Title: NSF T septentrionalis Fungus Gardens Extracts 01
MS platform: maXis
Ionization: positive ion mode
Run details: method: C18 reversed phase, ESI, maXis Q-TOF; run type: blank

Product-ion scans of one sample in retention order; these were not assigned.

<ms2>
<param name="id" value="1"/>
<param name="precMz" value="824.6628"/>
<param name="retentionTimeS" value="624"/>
<mz>225.0611 236.0302 238.0682 294.2075 312.3137 325.3084 340.2225 350.1956 351.2004 360.0341 368.1998 369.2292 387.2286 428.1218 452.3323 456.3505 480.3305 481.3344 482.3399 494.3147 498.3515 521.3265 538.4081 546.9512 567.3670 582.4507 583.4695 601.5252 610.4630 636.5407 651.0538 709.5273 741.6052 745.0148 775.4316 822.0169</mz>
<I>11 45 15 11 9 16 20 26 13 10 41 15 9 9 22 9 100 31 14 11 14 10 10 10 8 11 15 11 25 10 9 9 9 9 10 14</I>
</ms2>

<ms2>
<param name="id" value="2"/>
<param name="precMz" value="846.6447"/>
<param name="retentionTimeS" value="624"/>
<mz>184.0642 221.0803 223.1149 225.0429 227.0226 266.9986 285.0096 286.0094 299.0609 308.7913 341.0155 354.1779 355.0706 359.0233 360.0284 361.0107 371.1005 429.0836 502.3334 545.8801 552.1951 575.5149 593.4916 642.4634 672.5325 688.5306 711.5338 734.5176 777.5079 785.4760 808.0084 809.0029 831.6879 843.1616 844.1423 846.6378</mz>
<I>5 3 4 5 4 6 4 5 12 4 4 3 42 10 5 4 8 4 4 4 4 7 3 3 4 4 4 6 5 5 31 7 5 16 20 100</I>
</ms2>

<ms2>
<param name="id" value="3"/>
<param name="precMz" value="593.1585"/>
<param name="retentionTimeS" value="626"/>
<mz>221.0855 239.0936 266.9971 268.9865 281.0481 282.0455 283.0389 285.0090 286.0089 287.0006 288.0223 299.0575 300.0647 301.0541 303.0168 304.0338 305.0193 308.2961 310.3167 312.0701 325.0772 326.9602 337.3208 344.9790 345.9828 347.9773 355.0685 356.0712 357.0672 400.9833 401.9862 415.0452 418.9916 420.9924 455.3118 574.4742</mz>
<I>18 60 27 45 27 18 11 100 41 10 10 50 11 15 34 11 12 14 21 11 9 9 15 23 23 14 75 23 16 20 11 9 16 31 9 10</I>
</ms2>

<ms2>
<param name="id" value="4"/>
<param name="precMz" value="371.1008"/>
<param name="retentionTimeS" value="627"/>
<mz>184.0567 207.0358 220.9754 250.9625 257.0951 265.0159 267.0001 267.0530 268.9766 269.0145 269.9873 270.9570 281.0484 285.0126 286.0134 287.0002 299.0604 300.0614 301.0568 302.0529 303.0199 304.0167 305.0151 316.0800 369.3113</mz>
<I>6 7 4 10 6 7 37 8 51 7 19 15 23 100 9 7 46 8 4 8 24 10 5 11 5</I>
</ms2>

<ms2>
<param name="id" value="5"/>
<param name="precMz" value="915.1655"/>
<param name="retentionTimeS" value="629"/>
<mz>225.0442 247.2030 251.1933 275.1980 277.2128 281.2192 299.0598 300.0807 302.0029 305.9800 311.2969 312.3028 335.2157 355.0668 402.9576 429.0836 492.0590 563.0721 573.4991 575.5065 593.4017 597.5006 601.5264 602.5477 615.5099 618.5090 740.0366 780.5547 786.5875 799.5596 826.3359 855.2050 856.2081 857.2087 858.2103 859.1939</mz>
<I>10 12 8 10 16 7 8 8 8 14 10 8 8 19 8 9 10 8 8 15 7 13 13 13 9 10 8 9 8 7 8 100 53 44 27 26</I>
</ms2>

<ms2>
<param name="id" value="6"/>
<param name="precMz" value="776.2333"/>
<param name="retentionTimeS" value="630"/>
<mz>227.0220 235.0741 239.0857 281.0514 282.0537 283.0528 285.0114 285.2419 286.0210 297.0828 299.0637 301.0596 302.0457 303.0273 313.2813 325.9814 341.0191 343.0124 355.0721 356.0678 357.0643 359.0262 371.0608 429.0942 432.0883 575.5016 593.3747 597.4902 602.5151 618.0650 659.5192 693.9856 708.5374 719.5258 721.4855 774.6255</mz>
<I>9 12 10 14 11 8 19 12 9 9 22 15 9 9 10 8 18 8 100 40 20 50 8 14 10 20 10 26 8 12 8 17 11 10 32 8</I>
</ms2>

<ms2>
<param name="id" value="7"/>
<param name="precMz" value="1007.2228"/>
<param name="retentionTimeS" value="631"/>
<mz>223.0647 225.0568 281.0492 297.0994 299.0634 300.0638 301.0626 302.0653 355.0729 356.0685 357.0668 357.1489 358.0693 371.1021 373.1042 381.1636 392.1286 405.9004 413.0688 415.0376 430.0898 431.0938 432.0816 433.0907 447.1123 838.7236 1005.2229 1007.2187</mz>
<I>15 8 5 5 12 13 5 4 27 21 22 5 9 10 12 5 4 6 4 6 12 17 10 8 5 4 100 87</I>
</ms2>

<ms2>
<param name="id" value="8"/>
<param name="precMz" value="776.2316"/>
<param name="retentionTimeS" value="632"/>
<mz>184.0783 207.0342 223.0636 225.0429 226.0414 231.1633 239.0952 267.0060 285.0138 286.0044 298.0796 299.0576 300.0571 303.0233 355.0665 356.0671 357.0727 359.0313 360.0268 361.0269 371.0981 372.0987 373.0799 375.0829 395.3636 415.0378 429.0939 430.1041 495.0240 575.5095 597.4895 601.4641 693.0480 693.9877 694.0258 721.4775</mz>
<I>32 17 50 29 19 22 48 19 50 31 18 41 18 22 100 80 48 55 31 25 38 25 17 32 19 43 35 18 18 37 93 19 23 38 22 32</I>
</ms2>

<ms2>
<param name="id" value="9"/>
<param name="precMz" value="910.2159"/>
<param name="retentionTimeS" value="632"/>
<mz>223.0635 225.0359 299.0613 300.0552 305.9780 306.9791 313.2754 355.0662 356.0745 357.0706 359.0258 360.0228 371.1039 373.0800 400.9823 415.0324 416.0416 418.0323 418.9956 429.0828 430.0863 460.9627 474.9989 475.9976 477.0045 489.0649 490.0516 494.0154 549.0261 563.0787 601.5100 615.5014 616.4885 906.4980 907.4758 908.7092</mz>
<I>16 18 36 21 100 24 11 79 19 36 48 18 23 14 20 27 24 11 25 11 18 17 30 18 13 21 11 14 14 29 16 17 15 22 15 11</I>
</ms2>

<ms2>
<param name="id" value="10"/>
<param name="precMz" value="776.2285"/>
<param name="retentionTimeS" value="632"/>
<mz>181.0585 191.1030 203.1786 221.0777 223.0647 224.0592 225.0404 225.0800 227.0249 281.0482 285.0091 297.1002 299.0578 300.0598 355.0662 356.0716 359.0321 362.0434 371.1038 391.2952 402.1715 415.0488 430.0832 449.1014 495.2184 519.1040 530.9874 562.2363 597.4807 624.0530 694.0170 719.5123 721.4804 739.4208 773.6140 774.5593</mz>
<I>14 11 18 13 36 13 20 19 20 21 26 20 100 22 90 43 50 12 29 12 13 18 14 12 15 12 12 13 31 13 15 33 23 12 15 12</I>
</ms2>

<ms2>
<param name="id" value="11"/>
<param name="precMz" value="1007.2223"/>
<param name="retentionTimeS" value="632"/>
<mz>223.0623 226.0369 226.0626 227.0373 229.0144 286.0077 297.0813 299.0755 300.0653 301.0537 305.9805 343.0156 355.0721 356.0743 357.0668 358.0619 359.0220 360.0619 361.0314 374.0841 376.0837 405.9150 416.0462 430.0901 431.0881 432.0912 461.2529 534.9691 616.2280 780.5897 839.0096 844.0256 931.5810 1003.8156 1005.2230 1007.2205</mz>
<I>22 7 7 6 5 8 6 11 5 14 6 6 25 17 21 10 9 6 13 6 6 8 6 11 23 12 9 7 6 5 6 6 5 7 100 80</I>
</ms2>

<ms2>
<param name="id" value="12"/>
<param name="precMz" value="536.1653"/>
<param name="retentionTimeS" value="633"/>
<mz>221.0814 223.0717 225.0394 239.1010 281.0504 281.2962 282.0520 282.2792 283.0314 283.2886 299.0618 299.3007 300.0648 301.0596 326.9632 341.0126 344.9772 345.9739 346.9721 356.0649 359.0267 361.0253 415.0398 416.0365 417.0402 484.4813</mz>
<I>4 5 13 14 50 6 8 18 7 7 100 4 35 9 12 6 25 8 5 4 8 4 20 9 5 4</I>
</ms2>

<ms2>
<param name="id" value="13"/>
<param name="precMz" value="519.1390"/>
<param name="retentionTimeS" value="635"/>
<mz>225.0451 239.0956 281.0517 282.0508 283.0304 299.0614 300.0625 301.0608 326.9656 327.9641 341.0197 344.9749 345.9807 346.9757 359.0338</mz>
<I>11 7 34 10 14 100 20 11 13 4 8 29 6 8 9</I>
</ms2>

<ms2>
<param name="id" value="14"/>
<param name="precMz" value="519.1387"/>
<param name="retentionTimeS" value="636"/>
<mz>207.0331 221.0828 223.0629 225.0407 239.0965 265.0196 281.0517 282.0464 283.0302 299.0614 300.0623 301.0580 326.9646 327.9693 341.0161 344.9769 345.9782 359.0332 415.0356</mz>
<I>5 4 6 7 6 7 30 6 12 100 25 17 15 5 7 31 7 6 5</I>
</ms2>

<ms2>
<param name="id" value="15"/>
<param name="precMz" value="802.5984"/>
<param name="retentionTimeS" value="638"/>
<mz>210.0868 221.1276 228.0108 237.0803 239.0900 246.0187 255.0705 262.1977 299.0595 329.1510 344.9857 356.0635 377.1372 463.7632 504.1586 508.1517 541.3615 554.3588 568.2942 575.5007 589.5538 590.5643 601.5085 621.4891 623.0286 623.4977 627.2155 673.5878 677.5830 679.4373 741.4805 743.4850 744.5897 745.4478 747.4872 802.5886</mz>
<I>17 18 18 24 17 15 15 15 19 18 16 15 15 15 18 18 16 17 17 24 100 27 16 52 15 28 15 21 15 17 17 17 15 15 22 30</I>
</ms2>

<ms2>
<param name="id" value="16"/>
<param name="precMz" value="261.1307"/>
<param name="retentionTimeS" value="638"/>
<mz>174.8262 175.0746 184.1014 185.1010 200.9550 205.0997 209.8995 216.1288 222.8601 246.1189 256.8826 261.1311</mz>
<I>7 8 18 18 4 5 7 10 4 6 8 100</I>
</ms2>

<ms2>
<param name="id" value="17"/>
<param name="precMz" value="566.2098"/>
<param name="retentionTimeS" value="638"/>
<mz>223.0648 225.0436 237.0804 238.0827 238.1359 239.0856 243.0750 281.0553 281.1732 281.2916 282.2816 283.2863 309.3234 310.3079 311.0940 313.0743 313.2729 327.3334 329.0116 337.1081 427.3875 478.4204 549.5675 564.5229</mz>
<I>10 14 100 13 5 6 8 4 5 8 14 6 6 7 4 4 6 5 8 7 7 5 4 6</I>
</ms2>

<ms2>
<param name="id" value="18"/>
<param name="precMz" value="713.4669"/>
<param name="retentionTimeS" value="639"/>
<mz>182.0847 212.1578 223.0603 231.2015 237.0777 269.2507 283.1122 304.0302 304.2705 315.0950 318.2043 331.1389 335.1559 355.0659 359.0314 359.0781 378.3281 400.9845 425.3300 433.3001 458.3694 470.3163 493.4304 497.3414 566.3713 575.5046 594.9333 595.4774 601.5102 608.4889 614.5623 621.4208 637.5248 693.4833 711.6497 713.4672</mz>
<I>6 6 10 6 22 10 5 7 7 11 8 5 6 13 10 6 8 8 6 13 6 5 6 7 10 8 6 6 7 5 6 5 10 7 7 100</I>
</ms2>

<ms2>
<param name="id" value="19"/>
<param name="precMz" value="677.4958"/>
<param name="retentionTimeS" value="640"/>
<mz>211.0894 217.1682 262.2557 413.2662 420.1335 435.2866 455.3297 467.4201 489.3904 490.3953 506.2032 506.3551 510.4614 511.3307 549.4324 551.3448 563.2597 563.4542 563.5040 565.5257 569.3356 607.3999 608.3947 640.6431 652.1963 656.4383 660.0290 662.5087 662.6210 668.1041 673.5472 674.5513 674.6371 675.4851 675.5535 677.5012</mz>
<I>9 5 6 6 10 4 6 7 5 4 8 4 11 6 7 7 7 7 7 6 4 9 6 6 10 10 6 9 5 4 9 14 4 17 66 100</I>
</ms2>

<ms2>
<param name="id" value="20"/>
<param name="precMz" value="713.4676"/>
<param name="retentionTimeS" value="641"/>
<mz>215.0484 237.0822 253.2137 267.1252 281.0561 282.3041 285.0163 297.2827 300.0630 306.2770 337.2622 341.0173 355.0691 356.0548 359.0626 377.3281 378.3152 394.3241 433.3122 454.3743 487.0159 487.1859 527.0430 531.3709 545.4055 549.3300 573.4706 599.5071 601.5248 617.9888 693.5089 694.5357 710.0013 711.4500 711.6301 713.4658</mz>
<I>9 14 7 8 8 11 9 8 6 7 8 8 21 7 7 10 9 7 8 6 7 7 11 7 7 6 8 10 14 7 8 7 7 7 9 100</I>
</ms2>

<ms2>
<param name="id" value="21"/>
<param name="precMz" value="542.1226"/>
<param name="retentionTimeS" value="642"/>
<mz>208.0348 223.0858 241.0934 261.8798 265.0244 267.0179 272.2269 283.0558 285.0252 289.1440 299.0573 300.0627 301.0570 302.0588 303.0757 315.1875 316.3046 345.3287 345.9916 346.9845 348.9828 351.7295 357.0619 362.0166 365.9869 375.2385 379.0732 401.2881 417.0305 485.2806 526.4261 538.4604 539.3553 542.1208</mz>
<I>7 10 15 4 13 7 10 16 17 7 8 23 37 10 11 7 6 12 9 9 10 9 7 4 9 8 4 8 9 10 7 7 9 100</I>
</ms2>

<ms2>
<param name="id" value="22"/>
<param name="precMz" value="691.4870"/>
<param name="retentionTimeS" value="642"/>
<mz>174.0807 193.1603 241.1951 278.1284 279.1516 297.2721 314.2737 327.0794 337.2269 371.2391 388.3741 391.1500 412.2128 415.0052 453.2271 499.4633 503.3022 521.4145 559.3516 565.3416 565.4020 566.3493 575.5033 576.5049 579.3763 579.5495 581.3503 597.4680 601.5013 606.4336 629.5405 649.5795 689.3506 689.4129 689.5624 691.4853</mz>
<I>10 12 15 9 13 20 10 9 14 10 15 12 15 13 23 14 13 10 15 36 12 21 100 62 10 10 23 22 10 11 10 11 11 19 9 54</I>
</ms2>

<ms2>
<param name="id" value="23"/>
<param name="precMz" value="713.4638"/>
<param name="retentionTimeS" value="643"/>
<mz>207.1233 208.1646 237.0796 273.0787 285.0145 286.0168 299.0589 300.0739 300.1348 317.2115 319.2235 321.2040 321.2397 341.0121 355.0667 361.2006 373.0764 375.2799 377.3270 378.3213 433.2952 439.2751 505.3302 511.4682 513.1382 573.4791 575.5035 592.0461 597.4744 599.5084 601.5534 604.5441 693.4848 694.4907 695.6825 713.4694</mz>
<I>11 10 17 9 12 7 18 10 11 8 8 8 7 9 52 10 9 9 9 7 13 10 10 8 8 9 16 8 8 29 11 12 27 8 10 100</I>
</ms2>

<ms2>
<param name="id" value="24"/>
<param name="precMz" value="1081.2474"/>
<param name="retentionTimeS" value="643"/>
<mz>223.0618 225.0457 229.0140 233.1788 281.0449 299.0577 301.0694 302.0554 303.0653 305.0302 342.0211 355.0704 355.1144 356.0695 357.0666 358.0655 359.0662 360.0356 361.0221 371.0995 372.0978 373.0986 375.1063 377.0906 379.9628 411.1288 429.0909 430.0934 431.0848 446.1121 447.1215 504.1086 640.2615 806.5499 1079.2498 1081.2407</mz>
<I>27 16 9 13 10 14 10 8 9 8 9 74 11 34 37 18 9 10 10 11 16 41 23 8 9 8 11 14 29 9 8 10 11 9 56 100</I>
</ms2>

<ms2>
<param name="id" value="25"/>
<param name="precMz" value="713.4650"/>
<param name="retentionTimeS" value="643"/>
<mz>202.1694 208.0782 223.0649 237.0806 238.0789 252.9801 260.0779 269.2454 295.1142 297.0799 299.0647 329.0820 335.2159 341.0272 355.0702 359.0294 373.9110 377.3251 378.3279 384.2406 433.2984 433.3266 434.3431 439.3173 463.2984 544.4768 575.5089 599.5002 615.2394 633.5645 638.1610 692.4904 693.4746 693.5190 711.4534 713.4667</mz>
<I>5 5 4 9 13 4 4 4 6 5 9 5 6 9 10 5 5 9 12 4 9 9 5 5 6 4 5 5 5 6 7 11 4 5 5 100</I>
</ms2>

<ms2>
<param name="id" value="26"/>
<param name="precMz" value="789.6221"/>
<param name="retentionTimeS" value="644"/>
<mz>184.0731 185.0780 219.1699 232.2162 236.1853 239.2422 263.2378 297.1410 297.2843 310.2838 313.2847 331.1200 341.1600 355.0710 376.3106 387.1994 460.2641 468.4207 490.2319 531.3577 564.2171 575.3120 575.4993 576.5037 599.5119 683.3812 705.1378 726.0548 730.5738 733.5306 742.4819 757.0457 786.6002 789.6245</mz>
<I>100 30 5 9 7 7 5 5 6 5 9 7 5 7 5 5 5 5 5 7 4 5 41 19 5 4 4 4 4 7 5 7 6 50</I>
</ms2>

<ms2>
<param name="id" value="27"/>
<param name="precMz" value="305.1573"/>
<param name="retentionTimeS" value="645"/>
<mz>184.8924 237.8949 240.8783 241.1371 250.1772 269.9142 278.1774 302.2758 305.1575</mz>
<I>18 8 11 8 14 14 9 5 100</I>
</ms2>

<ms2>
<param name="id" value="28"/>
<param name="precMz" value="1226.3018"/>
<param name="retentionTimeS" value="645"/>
<mz>223.0629 225.0403 283.0383 299.0614 300.0748 301.0608 343.0163 355.0690 359.0261 370.1178 371.1013 372.0968 373.0905 415.0380 418.0613 418.9969 420.9927 429.0943 431.0688 445.1234 446.1349 476.0068 489.0564 505.0953 549.0177 563.0653 564.0753 565.0571 579.1112 580.1126 637.0928 638.0939 655.1205 711.1119 714.1096 729.1390</mz>
<I>28 14 15 32 14 12 19 100 49 15 45 30 20 12 13 15 14 52 13 27 13 14 38 19 26 28 21 19 14 18 29 23 19 17 18 22</I>
</ms2>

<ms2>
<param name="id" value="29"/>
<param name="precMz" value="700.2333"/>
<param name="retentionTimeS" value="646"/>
<mz>223.0628 224.0664 225.0431 227.0229 266.9990 268.9760 281.0511 285.0084 286.0109 287.0061 299.0608 300.0622 301.0558 303.0197 341.0250 342.0180 355.0699 356.0682 357.0695 358.0647 359.0294 360.0293 361.0285 371.1019 372.1013 373.0822 375.0788 415.0326 429.0895</mz>
<I>16 4 20 5 14 7 13 28 9 6 59 15 7 4 9 5 100 32 17 4 41 15 8 7 4 10 4 5 9</I>
</ms2>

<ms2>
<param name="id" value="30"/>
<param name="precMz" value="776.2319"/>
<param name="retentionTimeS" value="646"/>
<mz>221.0835 223.0595 225.0435 239.0934 240.0990 266.9961 281.0544 285.0008 299.0627 300.0602 341.0152 342.0196 355.0715 356.0726 359.0323 360.0281 361.0283 371.1044 400.9805 415.0368 416.0301 429.0898 460.9514 460.9878 475.0052 476.0006 477.0098 478.9605 478.9876 480.9565 490.0491 493.0166 494.0125 597.4775 721.4805 737.5688</mz>
<I>28 18 33 38 15 16 24 18 75 14 34 13 100 53 68 17 19 13 15 43 13 25 29 13 78 16 22 22 26 13 16 16 13 33 28 14</I>
</ms2>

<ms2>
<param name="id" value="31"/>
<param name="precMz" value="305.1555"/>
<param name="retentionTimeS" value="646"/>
<mz>174.9370 178.8578 180.0861 203.0766 205.0544 217.8924 243.8768 251.9073 305.1575</mz>
<I>15 17 14 18 10 31 15 12 100</I>
</ms2>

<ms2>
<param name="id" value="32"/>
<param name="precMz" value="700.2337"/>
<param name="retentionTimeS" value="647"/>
<mz>223.0638 224.0643 225.0424 239.0953 267.0007 281.0514 285.0096 286.0099 297.0815 299.0615 300.0621 301.0585 303.0188 341.0175 355.0695 356.0708 357.0676 359.0287 360.0298 361.0272 371.1006 373.0818 429.0892 430.0871</mz>
<I>18 4 14 4 9 13 30 5 7 52 16 7 6 14 100 29 18 36 11 8 9 9 11 5</I>
</ms2>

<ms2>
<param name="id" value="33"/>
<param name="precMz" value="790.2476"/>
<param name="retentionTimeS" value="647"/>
<mz>184.0728 223.0641 225.0414 237.0798 238.0799 239.0841 266.9975 281.0493 285.0106 286.0064 297.0833 299.0627 300.0626 301.0583 341.0163 342.0179 355.0699 356.0701 357.0682 359.0281 360.0280 361.0251 371.1013 372.1018 373.0836 415.0357 416.0416 417.0366 429.0894 430.0890 431.0848 575.5096</mz>
<I>7 14 9 59 11 5 4 15 17 4 5 45 10 5 16 7 100 34 18 52 16 9 16 5 10 12 4 4 23 13 7 5</I>
</ms2>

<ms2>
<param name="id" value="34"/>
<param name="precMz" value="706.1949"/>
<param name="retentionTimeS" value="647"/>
<mz>223.0643 225.0448 227.0482 267.0004 267.9961 268.9980 283.0506 285.0116 287.0061 288.0073 299.0634 300.0677 301.0582 302.0606 303.0549 341.0253 343.0226 355.0716 356.0702 357.0685 358.0668 359.0273 359.0675 360.0281 361.0269 362.0230 373.0954 374.0771 374.0994 375.0806 431.0872 432.0847 565.3424 579.3641 691.4823 706.1877</mz>
<I>12 19 14 14 12 15 12 23 34 14 50 50 80 22 16 12 11 62 80 93 48 27 30 23 38 17 18 14 13 13 25 16 10 15 23 100</I>
</ms2>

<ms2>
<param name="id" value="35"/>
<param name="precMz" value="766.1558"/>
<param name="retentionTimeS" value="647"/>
<mz>223.0654 223.1091 224.0644 225.0437 225.0582 267.9966 285.0066 286.0074 297.0841 299.0583 300.0654 301.0647 302.0568 303.0138 303.0476 305.0107 343.0127 343.1728 355.0728 356.0706 357.0679 358.0685 361.0276 372.1028 373.1026 374.1028 430.0829 430.2993 432.1048 575.5005 577.5226 705.1881 706.1901 707.1793 709.1843 766.1516</mz>
<I>26 10 16 13 12 10 14 13 11 47 23 40 11 10 11 18 14 11 34 29 56 12 15 11 20 19 10 9 10 14 18 67 51 40 11 100</I>
</ms2>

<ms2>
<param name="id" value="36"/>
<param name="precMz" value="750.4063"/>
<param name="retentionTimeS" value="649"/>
<mz>709.3800 709.4622 710.3821 711.3777 712.3835</mz>
<I>100 4 51 52 14</I>
</ms2>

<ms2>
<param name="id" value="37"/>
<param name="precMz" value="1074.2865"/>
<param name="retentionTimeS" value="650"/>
<mz>207.0334 223.0670 224.0642 225.0597 241.0944 281.0477 282.0500 285.0064 295.0277 297.0829 299.0594 300.0503 301.0580 305.9832 342.0233 355.0688 356.0711 357.0660 358.0680 359.0255 360.0264 361.0200 371.1035 372.1050 373.0861 375.0855 415.0366 429.0892 430.0936 431.0822 441.1335 445.1217 503.1120 504.6922 899.7127 909.6899</mz>
<I>11 38 19 13 10 13 9 33 14 34 86 11 18 9 16 100 73 50 18 45 10 19 75 27 38 11 25 53 13 27 12 29 19 12 9 9</I>
</ms2>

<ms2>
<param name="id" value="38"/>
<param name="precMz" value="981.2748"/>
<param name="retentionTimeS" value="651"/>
<mz>221.0851 225.0495 226.0393 239.0955 240.0866 240.1039 276.1954 281.0504 282.0508 283.2866 285.0179 295.1077 297.0833 299.0629 337.0827 341.0250 343.0128 355.0703 356.0652 357.0623 359.0268 373.0803 429.0934 430.0887 433.2444 447.1146 475.0023 489.0507 503.1283 505.1109 566.9774 575.5085 619.0250 661.5359 795.1982 926.7507</mz>
<I>49 26 12 96 10 11 11 40 18 15 13 11 11 100 11 16 16 53 43 11 45 21 64 16 23 12 18 13 16 19 11 11 10 10 14 13</I>
</ms2>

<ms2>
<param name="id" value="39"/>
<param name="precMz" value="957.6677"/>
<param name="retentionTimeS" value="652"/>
<mz>203.0672 250.1238 263.1559 282.2790 321.1011 337.0911 339.1041 349.1515 373.0979 376.1824 395.1709 399.4011 405.3603 406.2035 411.3420 449.2213 503.5080 559.9904 567.9443 577.5052 579.3537 606.3414 624.5085 673.4996 701.5190 775.4995 778.9655 786.5760 846.5507 897.3513 899.7123 899.8200 900.7134 901.7130 953.7762 957.6662</mz>
<I>5 6 8 12 6 8 31 5 7 7 19 6 7 5 5 6 8 8 5 13 6 6 6 6 7 6 6 7 5 5 100 13 59 23 6 5</I>
</ms2>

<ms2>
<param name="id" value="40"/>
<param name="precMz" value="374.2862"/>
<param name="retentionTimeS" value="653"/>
<mz>190.0616 233.0133 284.0378 308.9648 374.2892</mz>
<I>12 12 14 13 100</I>
</ms2>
